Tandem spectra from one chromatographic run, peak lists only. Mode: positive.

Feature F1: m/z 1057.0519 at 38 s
49.049 (18.7)
136.070 (42.1)
677.311 (17.9)
737.628 (14.3)
753.612 (12.7)
866.559 (12.3)
904.547 (13.1)
943.891 (12.7)
943.987 (100.0)
944.108 (12.3)
944.536 (17.1)
946.060 (11.5)
951.025 (18.2)
1039.971 (12.7)

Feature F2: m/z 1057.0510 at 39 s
136.072 (61.8)
137.075 (29.4)
139.070 (18.2)
228.891 (38.8)
500.737 (25.9)
543.595 (22.4)
638.721 (17.7)
750.882 (25.3)
781.674 (21.2)
787.053 (23.5)
794.565 (18.8)
938.472 (26.5)
943.978 (100.0)
945.000 (19.4)

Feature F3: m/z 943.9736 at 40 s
131.834 (24.8)
397.233 (21.7)
522.812 (22.5)
606.859 (27.1)
620.626 (22.5)
638.731 (23.3)
663.761 (20.9)
673.808 (20.2)
701.870 (20.9)
717.970 (20.2)
726.169 (27.1)
778.422 (30.2)
794.592 (22.5)
943.987 (100.0)

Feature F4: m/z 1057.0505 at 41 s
136.073 (80.0)
148.028 (36.4)
154.083 (44.6)
401.146 (39.1)
554.737 (29.1)
621.891 (30.9)
631.733 (33.6)
678.922 (29.1)
738.622 (30.9)
917.559 (28.2)
943.908 (32.7)
943.972 (100.0)
945.015 (53.6)
946.022 (31.8)

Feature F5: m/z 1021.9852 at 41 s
519.500 (29.5)
523.254 (12.0)
536.872 (9.3)
569.697 (14.8)
645.833 (21.9)
682.698 (13.1)
690.024 (11.5)
771.081 (21.9)
817.016 (19.7)
823.109 (19.1)
901.938 (10.9)
943.995 (100.0)
944.049 (42.6)
944.987 (25.7)

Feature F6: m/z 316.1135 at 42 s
105.068 (35.9)
107.048 (31.4)
119.084 (30.8)
120.092 (29.5)
123.087 (37.2)
143.018 (38.5)
163.105 (32.1)
180.022 (34.6)
197.083 (29.5)
223.155 (28.9)
230.037 (52.6)
232.055 (31.4)
242.190 (30.1)
260.059 (100.0)

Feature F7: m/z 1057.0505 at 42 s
136.031 (35.3)
136.074 (100.0)
330.251 (28.7)
426.859 (27.9)
646.446 (26.2)
648.426 (32.0)
863.515 (34.4)
878.535 (32.8)
908.658 (27.1)
943.747 (31.2)
944.001 (93.5)
944.998 (92.6)
945.949 (28.7)
1039.964 (25.4)

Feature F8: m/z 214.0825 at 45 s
136.074 (100.0)
138.962 (22.0)
148.918 (34.0)
170.937 (36.0)
173.877 (65.0)

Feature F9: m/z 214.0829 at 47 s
100.077 (35.4)
101.001 (32.3)
136.074 (100.0)
139.035 (28.3)
162.927 (34.6)
166.082 (35.4)
168.922 (33.1)
174.968 (61.4)
178.910 (59.9)

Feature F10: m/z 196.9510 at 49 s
53.916 (44.1)
114.931 (54.8)
123.081 (5.4)
136.898 (30.1)
138.952 (46.2)
139.000 (49.5)
156.958 (100.0)
166.997 (40.9)
174.976 (47.3)
175.967 (53.8)
187.940 (36.5)

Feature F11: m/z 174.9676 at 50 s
106.998 (39.6)
116.993 (27.1)
117.021 (17.4)
122.946 (26.4)
133.048 (36.1)
136.928 (30.6)
138.950 (100.0)
147.085 (25.7)
155.951 (25.0)
156.957 (34.7)

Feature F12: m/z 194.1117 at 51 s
106.066 (24.6)
109.026 (2.8)
114.090 (100.0)
115.093 (14.0)
123.004 (24.6)
134.958 (25.1)
136.073 (19.6)
137.043 (7.8)
157.017 (5.6)
160.911 (16.2)
168.066 (23.5)
169.027 (22.4)
174.982 (22.9)
182.090 (29.1)

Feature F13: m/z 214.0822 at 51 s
46.998 (4.9)
72.903 (38.8)
122.061 (16.5)
136.073 (100.0)
139.964 (20.4)
168.924 (25.2)

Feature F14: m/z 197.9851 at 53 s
93.055 (49.4)
118.908 (37.4)
134.940 (59.3)
138.948 (40.6)
138.953 (31.9)
139.947 (46.1)
156.957 (34.1)
158.971 (54.9)
174.982 (100.0)
176.978 (34.1)
184.226 (40.6)
188.802 (5.5)

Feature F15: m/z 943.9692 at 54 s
135.002 (90.2)
301.213 (87.8)
369.384 (78.0)
408.137 (80.5)
593.674 (85.4)
675.199 (87.8)
676.684 (87.8)
700.811 (41.5)
705.667 (58.6)
781.558 (73.2)
792.838 (34.1)
830.734 (100.0)
869.016 (80.5)

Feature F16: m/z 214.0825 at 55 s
73.005 (20.6)
120.907 (38.3)
132.947 (58.0)
136.072 (100.0)
136.166 (37.4)
137.078 (37.4)
138.918 (43.0)
165.972 (34.6)
171.091 (24.3)
178.919 (32.7)
186.943 (39.3)

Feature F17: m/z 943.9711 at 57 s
181.181 (25.0)
231.059 (88.7)
470.814 (68.2)
476.810 (100.0)
488.459 (45.5)
532.744 (68.2)
539.741 (34.1)
566.870 (86.4)
574.940 (61.4)
659.420 (22.7)
923.000 (90.9)

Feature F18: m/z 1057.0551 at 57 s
133.987 (17.1)
136.075 (47.6)
137.066 (14.6)
535.873 (18.3)
587.652 (13.0)
631.104 (13.8)
637.907 (17.1)
662.040 (15.4)
818.520 (12.6)
893.120 (17.5)
939.607 (13.8)
943.990 (100.0)
944.989 (16.7)
946.005 (12.2)

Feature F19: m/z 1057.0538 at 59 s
115.102 (16.7)
136.071 (38.3)
187.987 (9.9)
607.213 (10.3)
619.720 (18.1)
625.720 (11.0)
770.651 (11.3)
879.728 (11.3)
922.009 (14.2)
943.986 (100.0)
944.542 (13.5)
944.968 (28.4)
945.015 (27.7)
945.982 (15.6)

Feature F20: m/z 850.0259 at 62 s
226.944 (34.6)
266.063 (39.4)
358.837 (26.0)
400.959 (36.2)
444.800 (40.2)
465.787 (22.8)
565.799 (36.2)
659.803 (22.8)
666.276 (33.1)
713.210 (34.6)
807.995 (100.0)
808.964 (54.3)
809.006 (23.6)
810.051 (29.1)

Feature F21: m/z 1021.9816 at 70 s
526.711 (35.3)
610.764 (24.0)
616.696 (49.3)
673.731 (28.0)
724.695 (25.3)
753.934 (26.0)
761.643 (19.3)
773.676 (28.7)
789.998 (21.3)
855.881 (23.3)
942.353 (18.7)
943.998 (100.0)
956.458 (24.0)
982.019 (24.7)

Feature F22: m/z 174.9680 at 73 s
114.092 (44.5)
114.950 (44.5)
115.998 (25.0)
116.976 (34.4)
120.959 (34.4)
124.010 (33.6)
138.950 (76.6)
139.014 (15.6)
156.965 (37.5)
157.017 (9.4)
157.964 (31.2)
160.110 (10.9)
174.972 (100.0)

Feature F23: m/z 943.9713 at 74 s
265.936 (43.5)
350.989 (33.7)
442.469 (50.0)
476.849 (42.4)
666.944 (33.7)
667.068 (53.3)
689.831 (35.9)
727.704 (35.9)
757.858 (33.7)
783.083 (32.6)
800.551 (30.4)
881.996 (44.6)
887.265 (44.6)
943.984 (100.0)

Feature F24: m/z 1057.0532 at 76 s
132.896 (22.5)
136.075 (68.6)
139.002 (32.0)
174.929 (18.5)
226.950 (20.8)
460.992 (19.1)
633.450 (17.4)
656.779 (25.9)
713.045 (22.5)
772.634 (19.7)
943.776 (21.4)
943.992 (100.0)
944.989 (34.8)
945.967 (29.8)

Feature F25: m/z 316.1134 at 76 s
107.048 (41.3)
114.009 (58.7)
123.081 (40.2)
135.120 (44.6)
141.020 (93.5)
154.016 (100.0)
155.070 (41.3)
158.083 (65.2)
163.115 (44.6)
167.028 (48.9)
172.074 (48.9)
192.039 (64.1)
198.079 (56.5)
260.055 (46.7)

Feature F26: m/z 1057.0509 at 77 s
132.903 (14.4)
136.074 (50.4)
137.077 (30.6)
480.489 (21.6)
639.828 (20.3)
717.746 (17.6)
735.197 (17.6)
785.596 (19.8)
841.617 (19.4)
893.167 (17.1)
943.987 (100.0)
944.132 (14.9)
944.998 (48.7)
946.096 (18.9)

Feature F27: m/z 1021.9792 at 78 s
83.939 (24.8)
101.005 (84.1)
203.017 (30.1)
632.914 (29.2)
636.736 (28.3)
641.778 (30.1)
687.689 (28.3)
696.875 (25.7)
704.720 (29.2)
717.341 (46.0)
751.607 (26.5)
875.841 (39.8)
943.995 (100.0)
999.837 (31.0)

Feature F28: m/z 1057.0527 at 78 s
136.072 (74.0)
479.766 (16.1)
507.866 (20.8)
608.033 (16.7)
712.754 (30.7)
768.023 (23.4)
897.748 (28.1)
943.991 (100.0)
944.439 (16.7)
944.983 (33.9)
946.021 (20.8)
946.085 (19.8)
949.130 (17.2)
1013.916 (17.2)

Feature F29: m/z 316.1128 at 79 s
99.005 (48.3)
115.001 (54.9)
118.063 (49.4)
119.085 (45.0)
123.079 (50.5)
189.039 (48.3)
197.092 (67.0)
238.122 (46.1)
244.055 (48.3)
260.060 (100.0)
261.062 (59.3)
262.045 (46.1)
262.063 (63.7)
302.087 (49.4)

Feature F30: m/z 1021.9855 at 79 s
69.996 (35.1)
186.160 (26.3)
545.908 (42.1)
657.091 (26.3)
734.777 (23.7)
761.676 (29.0)
761.814 (29.8)
769.623 (32.4)
797.373 (29.8)
814.539 (35.1)
852.665 (23.7)
943.989 (100.0)
944.997 (27.2)
945.993 (36.8)

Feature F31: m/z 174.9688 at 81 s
103.055 (29.1)
122.952 (34.2)
124.996 (25.6)
130.064 (32.5)
138.950 (29.9)
156.959 (100.0)
157.976 (43.6)

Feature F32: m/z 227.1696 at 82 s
114.092 (100.0)
120.955 (21.6)
138.960 (29.1)
140.952 (21.6)
141.955 (27.6)
174.984 (19.4)
180.081 (29.9)
182.910 (23.9)
184.969 (29.1)

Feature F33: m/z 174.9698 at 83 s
97.956 (70.7)
113.970 (38.0)
116.926 (100.0)
124.012 (63.0)
130.999 (55.4)
138.947 (75.0)
139.161 (16.3)
141.077 (15.2)
156.199 (52.2)
156.963 (63.0)
157.961 (38.0)
159.093 (43.5)
163.958 (46.7)

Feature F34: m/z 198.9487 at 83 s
134.963 (40.6)
138.953 (100.0)
140.942 (33.3)
156.957 (37.5)
174.986 (81.2)

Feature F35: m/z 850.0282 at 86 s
133.984 (30.3)
175.994 (33.6)
184.035 (29.5)
288.929 (39.4)
368.955 (28.7)
409.843 (32.0)
423.842 (36.9)
476.997 (33.6)
543.938 (29.5)
577.257 (31.2)
667.191 (32.0)
679.706 (29.5)
808.008 (100.0)
808.994 (47.5)

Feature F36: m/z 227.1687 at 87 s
68.882 (2.9)
93.870 (30.2)
109.059 (26.2)
114.093 (100.0)
117.957 (22.1)
140.001 (23.8)
155.087 (23.8)
170.966 (23.3)
184.968 (19.8)

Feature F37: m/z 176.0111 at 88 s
116.928 (34.9)
135.046 (22.2)
138.950 (100.0)
139.954 (34.9)
140.949 (24.6)
144.930 (27.0)
156.964 (33.3)
157.973 (26.2)
166.953 (29.4)

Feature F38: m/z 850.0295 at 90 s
165.936 (44.8)
320.931 (33.3)
324.934 (53.1)
450.172 (37.5)
452.930 (24.0)
479.791 (45.8)
508.768 (46.9)
535.757 (21.9)
543.979 (22.9)
665.017 (41.7)
689.036 (24.0)
807.987 (100.0)
808.003 (37.5)
808.997 (49.0)

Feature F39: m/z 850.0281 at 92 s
107.962 (43.6)
136.073 (26.7)
225.002 (39.6)
281.968 (23.8)
383.945 (31.7)
431.923 (32.7)
557.116 (33.7)
595.751 (28.7)
605.796 (48.5)
627.991 (36.6)
649.729 (30.7)
725.702 (23.8)
808.003 (100.0)
808.997 (38.6)

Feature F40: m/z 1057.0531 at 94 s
129.131 (16.8)
136.072 (53.6)
137.072 (19.1)
547.043 (19.1)
576.502 (17.3)
606.791 (17.3)
842.258 (19.5)
877.639 (15.5)
889.258 (16.8)
908.598 (16.4)
943.894 (17.7)
943.978 (100.0)
944.983 (22.3)
945.858 (18.2)

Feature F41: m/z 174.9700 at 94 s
120.939 (37.6)
120.955 (55.9)
138.948 (100.0)
156.957 (75.3)
157.968 (43.0)
159.166 (29.0)
174.974 (58.1)

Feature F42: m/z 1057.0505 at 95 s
136.073 (39.8)
137.077 (22.4)
411.352 (33.3)
778.655 (21.4)
847.054 (22.9)
868.247 (24.4)
912.857 (20.9)
942.690 (27.4)
943.991 (100.0)
944.079 (20.4)
944.962 (28.4)
944.971 (24.4)
945.050 (19.9)
970.874 (24.4)

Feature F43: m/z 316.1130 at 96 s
105.074 (29.7)
118.063 (29.0)
123.081 (28.4)
126.013 (29.7)
129.016 (34.2)
129.058 (29.0)
161.101 (28.4)
166.933 (27.1)
180.068 (27.1)
190.879 (33.5)
246.890 (42.6)
260.063 (100.0)
275.878 (29.0)
286.067 (29.7)

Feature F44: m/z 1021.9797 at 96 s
107.033 (46.7)
459.324 (28.3)
524.790 (46.7)
570.910 (31.5)
590.758 (28.3)
638.711 (41.3)
711.224 (46.7)
723.635 (33.7)
776.907 (29.3)
790.111 (39.1)
798.075 (39.1)
853.653 (59.8)
943.990 (100.0)
944.031 (37.0)

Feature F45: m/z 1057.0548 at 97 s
68.994 (23.3)
136.073 (100.0)
154.081 (26.7)
175.034 (23.3)
565.723 (24.4)
593.805 (20.5)
615.574 (21.0)
702.661 (24.4)
765.058 (21.0)
943.986 (86.4)
944.993 (40.3)
945.949 (22.2)
945.966 (20.5)
946.005 (20.5)

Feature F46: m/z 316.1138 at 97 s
96.074 (38.4)
107.970 (39.3)
126.012 (36.6)
130.073 (34.8)
135.076 (36.6)
163.118 (40.2)
179.070 (42.8)
180.910 (37.5)
231.043 (37.5)
236.114 (48.2)
260.060 (77.7)
262.059 (100.0)
300.096 (39.3)
316.116 (36.6)

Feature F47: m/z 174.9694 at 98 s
114.094 (82.1)
116.874 (46.2)
120.039 (16.4)
120.950 (74.6)
121.942 (59.7)
123.001 (97.0)
138.959 (100.0)
156.922 (73.1)
156.979 (59.7)

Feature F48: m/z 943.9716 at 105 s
132.991 (71.2)
395.469 (65.4)
442.486 (100.0)
465.761 (86.5)
476.871 (63.5)
507.476 (80.8)
572.566 (73.1)
663.371 (71.2)
685.702 (80.8)
706.745 (61.5)
718.674 (88.4)
730.133 (75.0)
776.679 (57.7)
921.990 (59.6)

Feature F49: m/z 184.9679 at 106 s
97.975 (34.1)
98.964 (60.4)
102.092 (54.9)
106.963 (51.7)
114.974 (29.7)
115.962 (47.2)
119.049 (35.2)
120.957 (42.8)
123.006 (57.1)
126.969 (100.0)
175.176 (22.0)
175.195 (18.7)

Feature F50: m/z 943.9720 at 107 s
129.960 (100.0)
136.077 (50.9)
481.017 (8.5)
607.973 (61.0)
656.642 (28.8)
667.782 (28.8)
685.426 (49.1)
704.664 (8.5)
728.676 (66.1)
731.607 (8.5)
756.674 (39.0)
856.009 (61.0)

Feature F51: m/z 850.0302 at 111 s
280.866 (24.8)
359.953 (30.5)
457.172 (23.4)
471.967 (29.8)
490.775 (34.0)
536.831 (18.4)
541.846 (17.7)
566.760 (24.8)
602.723 (25.5)
626.720 (17.0)
675.959 (20.6)
751.122 (17.7)
807.998 (100.0)
808.997 (25.5)

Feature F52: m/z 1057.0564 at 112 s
132.986 (18.6)
135.129 (13.3)
136.074 (58.9)
138.058 (16.3)
514.526 (12.2)
664.674 (13.3)
749.906 (12.2)
811.729 (12.5)
885.931 (13.7)
922.038 (19.8)
943.992 (100.0)
944.854 (12.9)
944.990 (26.6)
1039.938 (13.3)

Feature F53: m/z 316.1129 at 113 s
107.064 (27.1)
107.083 (26.4)
114.009 (37.5)
133.094 (34.0)
154.015 (36.8)
165.012 (27.1)
178.905 (27.1)
230.273 (36.8)
232.061 (29.2)
260.054 (100.0)
262.062 (35.4)
280.276 (29.9)
286.067 (31.2)
301.075 (29.2)

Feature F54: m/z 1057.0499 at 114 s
136.071 (61.9)
529.790 (13.0)
548.744 (15.9)
637.665 (13.8)
677.974 (13.4)
690.699 (14.6)
715.184 (19.3)
715.450 (16.7)
911.168 (13.8)
943.996 (100.0)
944.273 (15.1)
944.985 (32.6)
946.341 (13.0)
950.823 (12.5)

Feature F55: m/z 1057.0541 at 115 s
135.002 (11.5)
136.074 (41.7)
506.911 (10.0)
514.987 (10.0)
557.788 (14.0)
632.764 (10.0)
655.724 (11.2)
668.744 (12.8)
796.652 (12.8)
898.445 (20.7)
943.992 (100.0)
944.113 (12.5)
944.998 (15.8)
1019.951 (11.5)

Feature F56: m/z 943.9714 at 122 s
171.185 (42.5)
226.950 (24.4)
405.812 (29.9)
412.867 (29.9)
416.052 (29.1)
447.920 (19.7)
499.073 (16.5)
593.912 (23.6)
743.244 (21.3)
753.305 (30.7)
790.004 (15.7)
829.469 (3.9)
923.000 (15.7)
943.983 (100.0)

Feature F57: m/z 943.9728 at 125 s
174.965 (54.5)
199.063 (100.0)
329.344 (11.4)
541.772 (59.1)
553.640 (50.0)
582.706 (54.5)
610.763 (63.6)
626.994 (72.7)
639.913 (70.4)
649.150 (81.8)
682.676 (61.4)
886.712 (59.1)
901.991 (93.2)

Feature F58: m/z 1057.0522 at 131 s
107.970 (13.6)
135.002 (13.6)
136.071 (35.1)
154.085 (12.5)
203.009 (13.0)
356.277 (11.0)
495.291 (10.1)
650.718 (10.1)
740.089 (12.2)
766.721 (11.3)
890.795 (9.6)
943.980 (100.0)
945.009 (26.1)
946.004 (11.6)

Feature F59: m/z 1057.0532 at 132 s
133.984 (22.6)
136.072 (100.0)
136.093 (17.0)
137.075 (17.0)
484.406 (14.0)
571.766 (14.9)
759.705 (19.6)
943.984 (86.8)
944.193 (15.7)
944.927 (14.5)
944.987 (40.0)
945.465 (14.5)
945.966 (14.0)
1019.957 (14.0)

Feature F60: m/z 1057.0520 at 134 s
129.083 (12.3)
132.910 (15.8)
136.075 (55.3)
336.874 (14.2)
410.335 (12.6)
533.599 (15.8)
596.704 (15.8)
626.831 (11.9)
738.006 (15.8)
738.623 (13.4)
863.597 (12.6)
925.063 (18.2)
943.993 (100.0)
944.968 (29.2)

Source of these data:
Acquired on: maXis
Dose: 10 µM
Run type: standard
Extract: methanol
Title: NIH Pharmacologically Active Library
